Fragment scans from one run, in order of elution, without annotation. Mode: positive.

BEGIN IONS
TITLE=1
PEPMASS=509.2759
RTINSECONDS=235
89.0577 5
393.2194 5
481.2775 7
506.2627 11
506.7690 13
507.2668 6
509.2730 100
END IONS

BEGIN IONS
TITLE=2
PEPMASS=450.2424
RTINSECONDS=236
89.0585 12
447.2286 7
447.7351 11
448.2351 7
450.2440 100
END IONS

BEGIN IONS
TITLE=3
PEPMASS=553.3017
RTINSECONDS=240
349.1869 5
437.2410 4
481.2617 3
528.2771 3
550.2872 15
550.7925 6
551.2975 3
553.3012 100
END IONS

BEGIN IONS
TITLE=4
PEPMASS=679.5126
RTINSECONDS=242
100.1109 3
182.1527 1
209.1630 8
210.1485 10
211.1528 1
226.1907 2
227.1768 1
228.1578 2
309.2520 2
326.2789 4
327.2807 1
335.2399 1
336.2286 5
337.2166 2
343.3115 1
434.3493 1
435.3325 5
436.3271 3
437.3188 1
452.3597 5
453.3468 2
454.3292 1
534.4360 1
552.4481 4
553.4556 1
562.3994 1
563.4012 1
569.4744 1
643.4958 1
661.5020 17
662.5048 7
663.5139 1
679.5129 100
END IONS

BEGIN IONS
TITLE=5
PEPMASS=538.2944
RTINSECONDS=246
133.0815 4
144.0770 3
535.2821 6
538.2975 100
END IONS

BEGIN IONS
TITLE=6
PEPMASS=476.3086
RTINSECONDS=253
182.1458 3
210.1456 5
476.3095 100
END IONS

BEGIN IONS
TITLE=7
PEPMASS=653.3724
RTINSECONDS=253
411.9925 3
653.3708 100
END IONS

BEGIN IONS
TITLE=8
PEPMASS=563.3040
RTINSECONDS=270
425.1601 16
426.1671 2
431.1802 10
432.1808 3
467.1509 4
468.1527 2
493.1487 3
494.1581 2
563.3035 100
END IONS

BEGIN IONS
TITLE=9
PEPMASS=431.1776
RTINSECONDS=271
124.9361 13
185.1134 4
287.0621 12
288.0660 1
425.1614 1
429.1544 1
431.1770 100
END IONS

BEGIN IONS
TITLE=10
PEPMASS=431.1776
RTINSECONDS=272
124.9365 19
142.9480 1
185.1149 5
186.1204 1
207.0954 1
287.0624 13
288.0641 2
429.1534 1
431.1770 100
END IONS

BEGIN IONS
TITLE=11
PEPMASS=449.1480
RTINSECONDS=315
83.0476 12
163.0171 7
175.0171 3
260.9898 3
337.0234 100
338.0229 10
393.0865 39
394.0894 5
END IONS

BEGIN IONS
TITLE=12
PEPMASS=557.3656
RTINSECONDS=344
323.2582 5
555.3399 7
557.3644 100
END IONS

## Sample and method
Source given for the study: Marine Sediment
Mass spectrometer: impact
Study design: Marine reef sediment samples were extracted with methanol and profiled by untargeted LC-MS/MS for a molecular networking survey. No experimental treatment groups are defined; samples are environmental sediments with solvent blanks and standard mixes.
Run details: extract: 50% methanol; method: C18 RP-UHPLC, positive mode, Bruker maXis Impact; material: marine reef sediment
Study: SEED Sediment Samples Dec 2018
Keywords: Marine Sediment, Reef, Soil
